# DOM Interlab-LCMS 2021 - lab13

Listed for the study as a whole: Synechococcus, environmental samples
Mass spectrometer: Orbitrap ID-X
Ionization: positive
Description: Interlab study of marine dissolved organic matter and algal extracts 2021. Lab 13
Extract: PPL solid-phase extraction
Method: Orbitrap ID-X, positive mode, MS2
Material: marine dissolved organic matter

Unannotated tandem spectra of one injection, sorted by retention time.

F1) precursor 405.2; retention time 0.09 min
292.1 17
309.1 29
310.1 57
319.1 32
320.1 15
327.1 27
337.1 100
338.1 15
341.1 13
382.2 69

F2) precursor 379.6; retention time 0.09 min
71.2 6
105.1 5
173.5 2
204.3 4
232.3 85
233.3 14
250.3 100
251.3 16
277.2 2
379.6 8

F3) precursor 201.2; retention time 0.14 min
114.1 10
116.1 19
132.1 100
134.1 7
150.1 55
156.1 8
160.1 22
173.2 8
178.1 6
178.2 25

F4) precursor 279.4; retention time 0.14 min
57.1 3
149.2 25
166.1 2
166.3 3
167.3 3
201.2 10
219.3 34
256.1 3
279.4 100
279.5 3

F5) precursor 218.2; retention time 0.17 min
56.0 20
105.1 9
115.1 100
133.1 21
136.1 10
138.1 8
167.2 10
177.1 95
195.2 69
218.2 8

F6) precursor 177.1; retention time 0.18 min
56.0 50
91.0 12
97.1 23
115.1 78
121.1 17
133.1 14
136.1 22
149.2 100
177.1 22
177.3 19

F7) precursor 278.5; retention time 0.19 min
116.1 14
149.2 45
151.2 33
166.3 67
170.1 8
201.2 26
214.1 21
219.3 97
256.1 10
278.5 100

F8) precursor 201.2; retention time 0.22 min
73.0 5
114.1 7
116.1 18
132.1 100
134.1 9
150.1 56
156.1 5
160.1 20
173.2 9
178.2 22

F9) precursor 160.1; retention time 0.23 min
57.0 20
60.1 10
71.0 5
73.0 18
91.0 14
114.1 35
116.1 26
132.1 100
150.1 22
160.1 3

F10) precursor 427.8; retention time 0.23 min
71.2 66
85.2 75
101.2 65
111.2 70
129.2 100
147.2 72
173.5 7
173.5 7
269.5 52
287.5 12

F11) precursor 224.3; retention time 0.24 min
57.0 9
73.0 6
93.2 7
98.1 10
114.1 100
132.1 16
142.1 56
160.1 22
165.2 5
224.4 12

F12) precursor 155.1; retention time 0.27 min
73.0 94
91.0 84
109.1 18
109.2 2
114.1 100
114.2 6
132.1 63
150.1 6
155.1 7
155.3 4

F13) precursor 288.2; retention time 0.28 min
181.1 7
191.1 16
209.1 100
219.1 4
227.1 36
237.1 35
247.1 12
255.1 8
265.1 44
283.2 6

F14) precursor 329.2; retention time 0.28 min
99.1 5
209.1 15
227.1 79
237.1 9
250.2 6
255.1 38
265.1 35
283.2 100
284.2 5
306.2 7

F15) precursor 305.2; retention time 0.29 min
164.0 41
174.0 41
192.1 49
209.1 27
236.1 64
254.1 100
259.1 14
265.1 23
277.2 27
282.2 16

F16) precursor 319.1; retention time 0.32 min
173.5 11
227.1 8
245.1 41
247.1 17
255.1 10
268.2 24
273.1 100
278.5 11
296.2 8
296.2 15

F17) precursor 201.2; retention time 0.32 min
73.0 5
114.1 6
116.1 18
132.1 100
134.1 8
150.1 56
155.1 3
160.1 20
173.2 10
178.2 25

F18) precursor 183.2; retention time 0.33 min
57.0 17
73.0 12
91.0 8
98.1 6
114.1 100
119.1 8
123.2 3
132.1 16
142.1 18
160.1 7

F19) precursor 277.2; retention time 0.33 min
164.0 44
174.0 18
182.1 29
192.1 57
210.1 11
214.1 7
215.1 8
242.1 6
254.1 100
277.2 33

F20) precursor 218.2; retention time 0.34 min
56.0 15
97.1 15
105.1 6
115.1 58
133.1 10
136.1 10
149.1 8
167.2 5
177.1 100
195.2 9

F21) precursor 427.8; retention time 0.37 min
71.2 75
83.1 8
85.2 82
101.2 62
111.2 73
129.2 100
147.2 74
173.5 17
269.5 48
287.5 10

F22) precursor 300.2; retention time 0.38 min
146.0 15
164.0 65
174.0 68
192.1 90
209.1 40
236.1 75
237.1 51
254.1 100
255.1 17
277.2 55

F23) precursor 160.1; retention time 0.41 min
57.0 13
60.1 9
73.0 32
91.0 15
114.1 27
116.1 10
132.1 100
134.1 6
150.1 61
155.1 6

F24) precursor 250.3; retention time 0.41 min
99.1 5
105.1 23
124.1 11
168.1 6
173.5 7
177.2 5
203.3 8
204.3 35
232.3 100
250.3 28

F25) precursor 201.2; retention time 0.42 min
73.0 5
114.1 7
116.1 16
132.1 100
134.1 8
150.1 58
155.1 4
160.1 18
173.2 10
178.2 23

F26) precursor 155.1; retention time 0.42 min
67.1 3
73.0 91
73.1 3
91.0 65
109.1 9
114.1 100
114.2 7
132.1 30
155.1 3
155.3 3

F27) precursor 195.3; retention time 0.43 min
72.0 18
73.0 48
89.1 28
91.0 31
113.1 21
114.1 100
131.1 14
132.1 74
138.2 65
195.3 99

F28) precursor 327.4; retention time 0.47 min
99.1 36
207.1 63
208.1 27
225.1 26
233.3 18
235.1 36
245.1 19
263.1 100
264.1 55
327.4 88

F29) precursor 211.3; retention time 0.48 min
81.2 18
95.2 17
97.1 32
115.1 75
129.1 100
130.1 29
147.1 26
151.3 21
171.2 15
179.3 14

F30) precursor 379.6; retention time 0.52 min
71.2 6
105.1 5
173.5 2
175.2 1
204.3 3
232.3 74
233.3 10
250.3 100
251.3 17
379.6 1

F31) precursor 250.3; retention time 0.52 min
105.1 32
124.1 14
168.1 11
173.5 8
177.2 8
203.3 12
204.3 43
222.3 5
232.3 100
250.3 33

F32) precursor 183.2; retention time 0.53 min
57.0 14
73.0 22
91.0 12
114.1 100
119.1 14
123.2 5
132.1 57
142.1 12
155.1 8
160.1 19

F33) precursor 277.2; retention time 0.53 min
146.0 22
164.0 82
173.5 9
174.0 64
192.1 96
198.1 8
215.1 9
236.1 63
254.1 100
277.2 23

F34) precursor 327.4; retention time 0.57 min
99.1 36
225.1 74
226.1 35
233.3 23
253.1 34
254.1 17
263.1 33
281.2 100
282.2 48
327.4 92

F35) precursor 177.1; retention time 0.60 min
56.0 26
91.0 10
115.1 43
121.1 14
133.1 7
149.2 100
173.5 9
177.1 8
177.3 8
177.3 8

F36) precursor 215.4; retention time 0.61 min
55.1 12
56.0 11
97.1 15
97.2 10
115.1 53
121.2 9
133.1 9
136.1 9
139.2 9
177.1 100

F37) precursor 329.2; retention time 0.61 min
99.1 7
209.1 16
227.1 81
237.1 9
250.2 6
255.1 41
265.1 35
283.2 100
284.2 6
306.2 9

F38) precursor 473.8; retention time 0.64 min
150.6 3
173.5 16
200.3 17
234.9 3
236.8 3
268.4 4
292.1 2
315.2 3
473.8 3
473.8 100

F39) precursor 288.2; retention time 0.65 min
173.5 2
181.1 6
209.1 17
227.1 100
237.1 5
250.2 6
255.1 24
265.1 9
278.2 2
283.2 28

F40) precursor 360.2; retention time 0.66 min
163.2 14
237.1 18
247.1 93
275.1 23
281.1 18
299.1 28
309.1 100
319.1 63
327.1 17
337.1 27

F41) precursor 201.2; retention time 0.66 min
60.1 4
73.0 5
114.1 8
116.1 17
132.1 100
134.1 8
150.1 57
160.1 18
173.2 10
178.2 23

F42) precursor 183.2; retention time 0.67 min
57.0 17
73.0 11
91.0 8
98.1 6
114.1 100
119.1 6
123.2 3
132.1 19
142.1 18
160.1 7

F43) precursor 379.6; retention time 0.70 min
71.2 7
219.2 51
220.2 15
232.3 80
233.3 14
250.3 100
251.3 16
333.3 24
334.3 9
339.3 8

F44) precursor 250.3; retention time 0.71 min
105.1 29
177.2 11
203.3 9
204.3 37
209.2 11
225.2 28
227.1 33
227.2 10
232.3 100
250.3 34

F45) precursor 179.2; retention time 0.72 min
57.0 3
65.1 6
115.1 3
115.1 10
118.2 3
120.1 5
138.2 10
161.2 17
161.2 4
179.2 100

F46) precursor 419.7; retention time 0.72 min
71.2 54
85.2 29
149.2 100
215.1 7
219.2 8
233.2 15
259.2 9
337.3 9
391.3 8
392.3 7

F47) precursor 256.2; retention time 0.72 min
85.0 13
133.0 11
177.1 11
195.1 100
218.2 11
223.2 29
233.2 12
233.2 11
251.2 56
256.5 10

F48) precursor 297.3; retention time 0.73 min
85.0 6
159.1 7
177.1 34
195.1 14
205.1 22
215.1 15
223.2 5
233.2 100
234.2 6
251.2 17

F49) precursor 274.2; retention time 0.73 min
85.0 23
159.1 20
177.1 58
187.1 12
195.1 26
205.1 26
215.1 31
233.2 100
251.2 19
274.4 13

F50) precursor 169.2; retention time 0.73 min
69.1 9
87.1 15
100.1 30
105.1 22
118.2 62
128.1 77
136.2 96
146.2 100
164.2 34
169.2 10

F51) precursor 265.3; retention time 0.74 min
135.1 2
163.2 3
173.1 4
183.1 1
191.2 19
201.2 18
219.2 100
220.2 5
224.2 1
242.2 8

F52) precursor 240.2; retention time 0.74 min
85.0 100
103.1 22
121.1 12
130.1 8
176.2 6
179.1 9
207.2 18
217.2 18
235.2 89
240.4 26

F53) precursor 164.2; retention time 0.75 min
59.1 5
77.1 4
82.1 23
100.1 100
118.2 22
123.2 6
136.2 2
141.2 5
146.2 4
164.3 1

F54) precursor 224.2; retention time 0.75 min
57.0 8
93.2 15
114.1 100
132.1 19
142.1 61
160.1 24
191.2 9
201.2 11
219.2 17
224.4 21

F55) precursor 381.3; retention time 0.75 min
91.1 100
165.1 5
173.5 10
199.2 8
205.2 30
245.1 4
273.2 47
285.2 9
335.3 5
381.6 5

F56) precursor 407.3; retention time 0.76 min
91.1 100
135.1 9
173.5 21
221.2 19
245.4 10
251.2 10
291.2 15
293.2 39
407.6 37
407.7 9

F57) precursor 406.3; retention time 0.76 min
91.1 100
135.1 12
165.1 11
177.1 10
251.2 14
269.2 17
291.2 22
292.2 32
293.2 24
365.5 22

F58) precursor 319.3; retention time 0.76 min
81.0 4
91.1 100
165.1 27
173.5 5
205.2 40
206.2 2
269.2 3
319.5 3
319.5 3
319.5 8

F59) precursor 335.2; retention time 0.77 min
83.0 11
91.1 100
165.1 24
199.2 36
221.2 13
267.2 10
335.4 22
335.5 11
335.5 18
335.6 11

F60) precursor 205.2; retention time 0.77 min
91.1 100
118.2 19
128.1 11
136.2 33
146.2 96
159.2 10
164.2 33
187.2 13
187.3 12
205.3 12
